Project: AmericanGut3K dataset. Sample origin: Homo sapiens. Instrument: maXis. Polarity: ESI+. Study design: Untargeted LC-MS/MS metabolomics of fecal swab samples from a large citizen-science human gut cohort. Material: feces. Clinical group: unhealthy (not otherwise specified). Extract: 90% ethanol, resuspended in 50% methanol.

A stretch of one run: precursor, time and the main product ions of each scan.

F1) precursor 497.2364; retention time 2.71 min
Mass = 437.2353, 495.2402, 497.2365
I = 96, 999, 185

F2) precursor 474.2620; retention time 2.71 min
Mass = 87.0425, 89.0574, 103.0373, 133.0835, 177.1100, 221.1370, 265.1641, 309.1899, 371.2264, 415.2521, 459.2791, 460.2822
I = 25, 375, 34, 390, 207, 56, 27, 21, 21, 27, 999, 122

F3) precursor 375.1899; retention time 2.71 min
Mass = 84.0787, 112.0930, 112.8415, 130.0837, 147.0358, 167.0756, 168.0807, 170.0949, 172.1081, 183.0893, 188.0402, 210.0864, 222.1301, 224.1437, 230.1264, 239.0505, 241.1440, 243.1625, 251.1544, 252.1350, 276.1455, 285.1615, 293.1383, 296.1657, 297.1673, 298.1342, 312.1570, 314.9841, 315.1684, 316.1718, 327.1667, 334.0438, 339.1720, 345.1744, 357.1760, 375.1882
I = 185, 57, 55, 85, 60, 54, 86, 88, 106, 57, 65, 65, 62, 112, 86, 55, 89, 74, 66, 188, 72, 94, 75, 85, 105, 74, 235, 114, 911, 180, 62, 66, 145, 57, 134, 999

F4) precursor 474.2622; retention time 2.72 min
Mass = 87.0418, 89.0576, 103.0362, 133.0839, 177.1103, 191.0905, 221.1358, 265.1647, 309.1895, 327.1998, 415.2514, 459.2789, 460.2823
I = 27, 312, 67, 399, 198, 22, 68, 31, 25, 24, 28, 999, 126

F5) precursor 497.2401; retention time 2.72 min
Mass = 437.2350, 495.2408, 497.2381
I = 107, 999, 93

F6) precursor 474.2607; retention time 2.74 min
Mass = 89.0574, 103.0362, 133.0833, 177.1099, 221.1367, 265.1602, 371.2286, 415.2507, 459.2793, 460.2817
I = 360, 118, 379, 201, 48, 38, 21, 40, 999, 109

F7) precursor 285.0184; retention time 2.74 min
Mass = 83.0845, 84.0757, 85.0868, 92.0474, 107.0457, 108.0437, 112.1124, 113.0549, 128.1104, 132.0121, 133.0863, 156.0099, 157.0088, 158.0049, 168.9893, 183.0886, 187.9931, 190.0751, 193.0336, 194.1177, 208.1035, 211.0962, 219.1121, 223.1404, 241.0887, 242.1065, 243.1340, 248.1422, 251.0054, 253.0984, 263.0600, 264.1760, 265.1477, 280.0352, 283.1521, 285.0188
I = 50, 36, 63, 297, 34, 242, 50, 43, 31, 39, 51, 999, 56, 93, 25, 37, 28, 50, 34, 42, 42, 26, 37, 34, 37, 51, 88, 36, 39, 36, 56, 56, 31, 45, 40, 516

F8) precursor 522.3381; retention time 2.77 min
Mass = 87.0418, 89.0574, 133.0835, 134.0885, 177.1098, 221.1359, 265.1632, 309.1903, 459.2801, 503.3055, 504.3086, 505.3120, 520.3320, 522.3389
I = 25, 362, 409, 24, 205, 57, 34, 26, 33, 999, 202, 39, 935, 45

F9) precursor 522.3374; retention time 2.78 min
Mass = 87.0414, 89.0573, 133.0836, 134.0873, 177.1096, 221.1366, 265.1609, 309.1884, 415.2518, 459.2800, 503.3054, 504.3082, 505.3105, 520.3317, 522.3369
I = 25, 412, 430, 24, 204, 74, 33, 26, 21, 38, 999, 220, 50, 924, 46

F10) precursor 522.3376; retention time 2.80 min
Mass = 87.0419, 89.0574, 133.0838, 134.0872, 177.1103, 221.1352, 265.1627, 309.1882, 415.2503, 459.2809, 503.3054, 504.3094, 505.3118, 520.3319, 522.3364
I = 28, 423, 428, 25, 215, 72, 39, 26, 23, 30, 999, 215, 44, 913, 51

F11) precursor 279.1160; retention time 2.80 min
Mass = 86.0935, 120.8781, 136.0734, 138.0310, 139.0523, 139.0806, 146.0411, 147.0355, 148.0408, 158.9756, 160.0455, 162.0454, 163.0288, 166.0240, 174.0742, 181.0579, 182.0334, 182.0672, 186.9947, 196.0852, 203.0557, 204.0703, 205.0146, 205.0898, 207.0548, 213.0751, 225.0895, 234.1038, 235.0957, 239.0164, 241.1198, 248.0323, 256.1080, 269.1345, 279.1165
I = 148, 102, 198, 134, 102, 99, 237, 650, 131, 102, 463, 106, 166, 106, 163, 226, 127, 152, 117, 261, 99, 410, 166, 124, 201, 117, 106, 293, 102, 106, 109, 117, 180, 145, 999

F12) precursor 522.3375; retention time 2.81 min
Mass = 87.0416, 89.0573, 90.0617, 131.0663, 133.0837, 134.0864, 177.1102, 178.1128, 221.1373, 265.1635, 309.1890, 353.2181, 415.2556, 459.2784, 503.3059, 504.3100, 505.3094, 520.3325, 522.3375
I = 42, 400, 29, 33, 437, 26, 220, 23, 78, 29, 23, 27, 32, 38, 984, 220, 41, 999, 55

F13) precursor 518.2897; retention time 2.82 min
Mass = 87.0412, 89.0573, 103.0361, 133.0836, 175.0948, 177.1098, 221.1362, 265.1634, 309.1906, 353.2171, 459.2809, 503.3054, 504.3088, 518.2874
I = 32, 345, 72, 395, 25, 212, 70, 42, 35, 23, 36, 999, 144, 30

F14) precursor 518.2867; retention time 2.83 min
Mass = 87.0408, 89.0572, 103.0369, 131.0670, 133.0828, 134.0853, 175.0946, 177.1098, 191.0905, 221.1359, 265.1606, 353.2145, 371.2265, 397.2410, 415.2541, 459.2790, 503.3049, 504.3063, 518.2869
I = 45, 417, 117, 31, 501, 22, 33, 231, 44, 119, 54, 22, 22, 24, 21, 22, 999, 139, 40

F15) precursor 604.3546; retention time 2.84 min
Mass = 89.0580, 120.0504, 124.0781, 125.0584, 133.0824, 145.1329, 148.0706, 155.0696, 173.0818, 175.0986, 235.1498, 249.1303, 276.1244, 293.1368, 305.1619, 306.1605, 318.9289, 326.0078, 331.1216, 355.1143, 378.3145, 432.4792, 442.1561, 462.1691, 495.3375, 502.6501, 504.5756, 523.3617, 557.2802, 584.2010, 586.2590, 587.3245, 588.3278, 589.7789, 601.2369, 604.3603
I = 624, 92, 106, 109, 320, 109, 83, 97, 146, 80, 77, 94, 86, 94, 77, 94, 137, 89, 86, 77, 77, 86, 89, 86, 100, 117, 80, 103, 103, 80, 80, 627, 97, 106, 117, 999

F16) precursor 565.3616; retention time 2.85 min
Mass = 87.0420, 89.0574, 133.0837, 134.0873, 177.1099, 221.1356, 265.1634, 309.1887, 353.2171, 503.3050, 547.3319, 548.3347, 549.3381, 565.3612
I = 29, 330, 363, 31, 196, 58, 41, 33, 23, 27, 999, 279, 52, 435

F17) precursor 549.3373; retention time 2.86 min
Mass = 87.0417, 89.0571, 90.0598, 131.0684, 133.0835, 134.0870, 175.0938, 177.1099, 178.1136, 221.1364, 222.1396, 265.1616, 283.1745, 309.1889, 327.1993, 353.2170, 371.2258, 397.2417, 415.2542, 459.2787, 503.3043, 547.3313, 549.3359
I = 67, 736, 39, 62, 957, 64, 57, 516, 45, 171, 21, 110, 36, 77, 40, 48, 29, 27, 22, 34, 56, 999, 62

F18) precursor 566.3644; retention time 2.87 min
Mass = 87.0415, 89.0574, 133.0838, 177.1097, 221.1361, 265.1627, 309.1877, 547.3317, 548.3344, 549.3381, 564.3582, 566.3633
I = 22, 218, 260, 121, 52, 27, 22, 644, 161, 34, 999, 53

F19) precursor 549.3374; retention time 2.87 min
Mass = 87.0417, 89.0573, 90.0606, 131.0676, 133.0835, 134.0869, 175.0943, 177.1097, 178.1137, 219.1208, 221.1364, 265.1616, 283.1759, 309.1890, 327.2004, 353.2142, 371.2244, 397.2419, 415.2522, 441.2689, 459.2798, 503.3056, 547.3318, 549.3373
I = 52, 664, 24, 44, 860, 61, 52, 546, 41, 25, 165, 97, 26, 61, 33, 45, 21, 22, 30, 24, 43, 55, 999, 61

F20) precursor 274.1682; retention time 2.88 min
Mass = 80.0518, 89.0569, 90.0645, 91.0524, 102.0668, 113.9577, 124.0773, 133.0837, 134.0981, 142.1283, 146.0924, 147.0748, 150.0876, 152.1012, 155.0963, 164.9919, 167.0023, 176.9830, 177.1109, 188.0634, 189.0015, 206.0248, 209.0932, 212.0839, 218.0783, 221.1186, 227.0658, 232.9796, 242.7360, 244.0856, 252.0657, 267.0019, 272.1368
I = 59, 999, 72, 55, 153, 59, 70, 399, 99, 151, 164, 85, 48, 85, 72, 35, 72, 77, 188, 61, 59, 53, 61, 39, 35, 50, 61, 46, 88, 44, 70, 44, 57

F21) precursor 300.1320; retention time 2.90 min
Mass = 79.0510, 89.0581, 116.0813, 121.0365, 122.0574, 125.0421, 126.0559, 126.1140, 133.0947, 134.0956, 137.0585, 138.0299, 151.0038, 151.0247, 159.0480, 161.0616, 164.0581, 167.1471, 168.0556, 169.0606, 174.0695, 189.0479, 192.0065, 204.0738, 205.0903, 209.0626, 214.1014, 225.1353, 251.0779, 254.1472, 257.1095, 264.0685, 273.0974, 284.0319, 286.1478, 300.1326
I = 63, 175, 61, 74, 56, 52, 63, 54, 78, 63, 56, 119, 52, 112, 112, 58, 69, 82, 67, 54, 67, 97, 58, 56, 78, 63, 61, 58, 123, 63, 74, 58, 61, 56, 56, 999

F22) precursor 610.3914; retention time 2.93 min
Mass = 87.0424, 89.0574, 133.0840, 177.1103, 221.1366, 265.1611, 591.3585, 592.3635, 593.3673, 608.3856, 610.3911
I = 22, 274, 302, 138, 24, 23, 433, 126, 27, 999, 59

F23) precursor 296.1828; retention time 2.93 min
Mass = 80.0519, 83.0807, 87.0390, 89.0577, 102.0644, 107.8459, 111.0713, 124.0791, 126.0880, 127.0563, 133.0546, 133.0833, 134.0851, 135.1003, 139.1112, 146.0929, 155.0971, 159.9673, 163.0796, 166.1042, 168.1007, 175.0716, 177.1117, 178.1117, 191.0773, 199.1243, 209.0947, 221.0889, 221.1355, 223.0357, 239.1492, 243.1546, 253.0365, 271.0569, 275.0739, 280.8123
I = 110, 25, 35, 999, 168, 42, 45, 199, 34, 28, 44, 611, 42, 31, 33, 130, 321, 22, 25, 26, 24, 22, 234, 32, 29, 39, 32, 31, 82, 26, 36, 22, 27, 22, 36, 29

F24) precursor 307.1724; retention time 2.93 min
Mass = 89.0565, 90.0608, 112.0706, 124.0750, 131.0609, 131.0883, 133.0815, 134.0872, 144.0768, 147.0826, 149.0351, 159.0475, 164.0656, 165.0508, 166.0894, 169.0145, 177.1104, 188.1017, 191.0600, 193.0612, 211.0215, 220.1476, 243.1009, 259.1203, 261.9951, 263.0989, 267.0862, 283.1855, 285.0782, 287.1210, 305.1566
I = 999, 180, 76, 69, 65, 65, 311, 122, 705, 73, 105, 140, 93, 65, 430, 69, 231, 80, 62, 102, 96, 73, 118, 69, 65, 67, 80, 149, 93, 67, 120

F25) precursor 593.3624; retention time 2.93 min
Mass = 87.0413, 89.0572, 90.0607, 131.0677, 133.0836, 134.0878, 175.0943, 177.1098, 178.1130, 219.1219, 221.1361, 265.1618, 283.1733, 309.1881, 327.2000, 353.2155, 371.2249, 397.2401, 415.2521, 441.2682, 459.2762, 503.3055, 547.3311, 591.3583, 593.3682
I = 60, 561, 37, 22, 767, 31, 51, 413, 50, 23, 153, 80, 32, 52, 37, 61, 24, 34, 21, 27, 20, 38, 44, 999, 63

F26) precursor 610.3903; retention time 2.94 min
Mass = 87.0415, 89.0575, 133.0836, 177.1103, 221.1360, 591.3593, 592.3629, 593.3652, 608.3852, 610.3903
I = 21, 231, 270, 109, 24, 457, 125, 26, 999, 67

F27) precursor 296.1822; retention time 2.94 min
Mass = 80.0521, 87.0421, 89.0573, 90.0442, 90.0602, 102.0653, 107.0710, 111.0704, 124.0486, 124.0770, 125.0786, 129.0817, 133.0819, 134.0860, 146.0893, 155.0978, 159.0914, 161.0148, 164.1054, 169.1070, 175.0975, 177.1094, 180.0960, 190.1139, 195.1214, 221.1369, 223.1524, 245.0783, 252.1518, 266.0827, 272.1754, 279.2124, 286.0655
I = 139, 92, 999, 30, 61, 207, 28, 125, 29, 112, 22, 21, 700, 38, 87, 80, 21, 24, 54, 24, 34, 161, 28, 20, 22, 108, 61, 22, 22, 20, 20, 27, 23

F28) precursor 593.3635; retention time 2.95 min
Mass = 87.0416, 89.0575, 90.0615, 131.0680, 133.0834, 134.0873, 175.0954, 177.1103, 178.1125, 219.1196, 221.1358, 265.1628, 309.1891, 327.2012, 353.2127, 371.2277, 397.2430, 441.2717, 503.3045, 547.3278, 591.3586, 593.3646
I = 61, 515, 23, 47, 662, 36, 48, 443, 31, 23, 143, 87, 63, 33, 42, 28, 36, 26, 34, 46, 999, 70

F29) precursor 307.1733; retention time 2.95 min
Mass = 89.0570, 119.0560, 122.0630, 123.0410, 126.0873, 131.0682, 133.0844, 134.0893, 144.0740, 145.0793, 147.1235, 152.0822, 157.0977, 166.0878, 167.0941, 173.0735, 175.0941, 177.1105, 188.1029, 191.0654, 193.0635, 198.0958, 218.2219, 221.1365, 222.1458, 251.1431, 257.0989, 277.1159, 289.1505, 291.1219, 305.1163, 307.1710
I = 999, 87, 84, 105, 82, 122, 869, 199, 449, 206, 110, 94, 74, 622, 92, 107, 82, 275, 214, 135, 76, 158, 74, 125, 99, 102, 84, 102, 135, 71, 84, 209

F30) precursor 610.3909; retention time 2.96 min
Mass = 87.0419, 89.0573, 133.0837, 177.1101, 221.1355, 591.3584, 592.3617, 593.3649, 608.3856, 610.3900
I = 21, 242, 234, 102, 30, 447, 115, 29, 999, 61

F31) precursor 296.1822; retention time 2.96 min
Mass = 80.0531, 89.0574, 90.0624, 102.0650, 111.0723, 117.0939, 124.0778, 133.0834, 134.0878, 146.0693, 146.0924, 148.0732, 154.8448, 155.0988, 175.1287, 176.0720, 177.1083, 177.9471, 179.0946, 180.0954, 190.0956, 195.1192, 199.1242, 202.1368, 212.0523, 221.1358, 232.1340, 252.1515, 265.1625, 284.9521
I = 148, 999, 34, 165, 23, 34, 181, 961, 57, 21, 141, 22, 33, 171, 25, 21, 405, 30, 22, 37, 21, 51, 104, 23, 28, 145, 22, 42, 42, 21

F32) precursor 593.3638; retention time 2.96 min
Mass = 87.0423, 89.0572, 90.0601, 107.0671, 131.0679, 133.0837, 134.0876, 175.0960, 177.1096, 178.1141, 221.1357, 265.1623, 283.1735, 309.1898, 327.1984, 353.2151, 371.2258, 397.2423, 459.2790, 503.3057, 547.3296, 591.3576, 593.3633
I = 54, 556, 22, 20, 39, 682, 56, 47, 431, 54, 123, 85, 23, 60, 26, 57, 24, 30, 24, 26, 49, 999, 68

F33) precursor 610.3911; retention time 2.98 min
Mass = 89.0576, 133.0833, 177.1103, 221.1366, 309.1855, 591.3583, 592.3619, 593.3673, 608.3848, 610.3924
I = 261, 255, 121, 35, 21, 454, 124, 28, 999, 63

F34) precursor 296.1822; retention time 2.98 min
Mass = 89.0569, 90.0599, 91.0716, 93.0646, 95.0467, 102.0633, 111.0694, 124.0785, 133.0826, 134.0880, 135.0907, 146.0908, 150.0899, 155.0719, 155.0973, 155.9781, 162.0939, 163.1256, 168.9850, 177.1099, 178.0863, 180.0700, 194.0859, 201.1198, 208.1400, 217.1528, 219.1207, 221.1335, 245.0791, 249.1621, 250.9409, 256.0463, 259.0833, 263.9653, 278.1116, 283.1828
I = 999, 48, 44, 118, 46, 126, 116, 170, 744, 138, 68, 171, 110, 44, 58, 36, 52, 44, 44, 487, 64, 42, 42, 66, 50, 36, 48, 90, 48, 54, 60, 48, 42, 66, 42, 48

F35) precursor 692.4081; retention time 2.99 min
Mass = 87.0420, 89.0552, 129.0476, 133.0804, 137.0561, 155.0694, 177.1070, 261.1194, 265.1547, 284.1170, 287.1364, 339.1075, 349.1854, 351.0971, 371.1508, 375.1826, 427.1055, 472.0353, 526.5001, 528.9973, 548.1484, 561.2310, 565.1955, 573.4346, 626.9675, 633.1740, 636.3912, 645.4410, 673.2824, 675.3323, 675.3855, 676.2398, 676.3790, 690.2657, 690.4227, 692.4102
I = 150, 187, 71, 258, 77, 105, 73, 64, 64, 67, 77, 73, 71, 67, 90, 71, 71, 69, 69, 67, 73, 67, 82, 84, 64, 69, 73, 86, 69, 80, 290, 62, 95, 92, 92, 999

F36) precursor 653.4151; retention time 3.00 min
Mass = 87.0420, 89.0575, 131.0694, 133.0835, 134.0869, 175.0950, 177.1102, 178.1151, 221.1363, 265.1612, 353.2172, 441.2698, 635.3848, 636.3872, 637.3901, 653.4141
I = 95, 489, 39, 597, 29, 32, 263, 23, 64, 38, 23, 28, 934, 282, 79, 999

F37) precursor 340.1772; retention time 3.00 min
Mass = 87.0405, 89.0589, 131.0645, 133.0824, 133.9874, 134.0891, 155.0680, 166.0829, 177.1110, 188.1013, 197.1023, 271.1216, 308.1796, 329.6866, 337.6705, 338.1284, 338.1679, 338.6718, 340.1774
I = 8, 33, 7, 20, 5, 5, 8, 9, 9, 17, 6, 6, 5, 6, 10, 7, 35, 9, 999

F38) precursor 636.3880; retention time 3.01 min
Mass = 87.0418, 89.0575, 90.0603, 107.0662, 131.0681, 133.0838, 134.0876, 175.0930, 177.1095, 178.1137, 221.1361, 223.1500, 239.1483, 265.1610, 283.1720, 309.1892, 327.1956, 353.2175, 371.2276, 397.2413, 398.2474, 415.2533, 441.2710, 485.2975, 547.3329, 591.3516, 636.3861
I = 74, 707, 28, 24, 66, 999, 42, 81, 524, 61, 165, 31, 30, 112, 47, 47, 37, 67, 31, 56, 37, 32, 60, 21, 25, 65, 430

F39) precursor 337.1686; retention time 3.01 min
Mass = 89.0574, 133.0831, 144.0758, 145.0169, 161.0628, 163.0247, 166.0877, 174.0735, 175.0938, 177.1090, 181.0379, 188.1002, 189.0411, 196.0816, 205.0901, 207.0529, 210.1129, 218.0960, 221.1402, 225.0633, 227.0990, 232.1250, 233.0680, 240.1105, 251.0779, 277.0935, 285.1591, 293.1419, 295.1015, 315.1568, 315.6576, 316.1610, 321.1206, 329.1876, 329.6888, 337.1685
I = 140, 96, 39, 24, 20, 12, 62, 23, 15, 28, 10, 58, 21, 19, 10, 59, 29, 22, 17, 12, 11, 22, 38, 16, 52, 50, 10, 11, 10, 55, 25, 12, 37, 29, 12, 999

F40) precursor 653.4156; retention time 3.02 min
Mass = 87.0418, 89.0575, 131.0682, 133.0837, 134.0878, 175.0932, 177.1097, 178.1156, 221.1364, 265.1633, 309.1881, 353.2158, 397.2408, 635.3852, 636.3894, 637.3910, 653.4149
I = 57, 460, 43, 566, 33, 30, 229, 25, 73, 31, 34, 31, 21, 999, 333, 69, 993
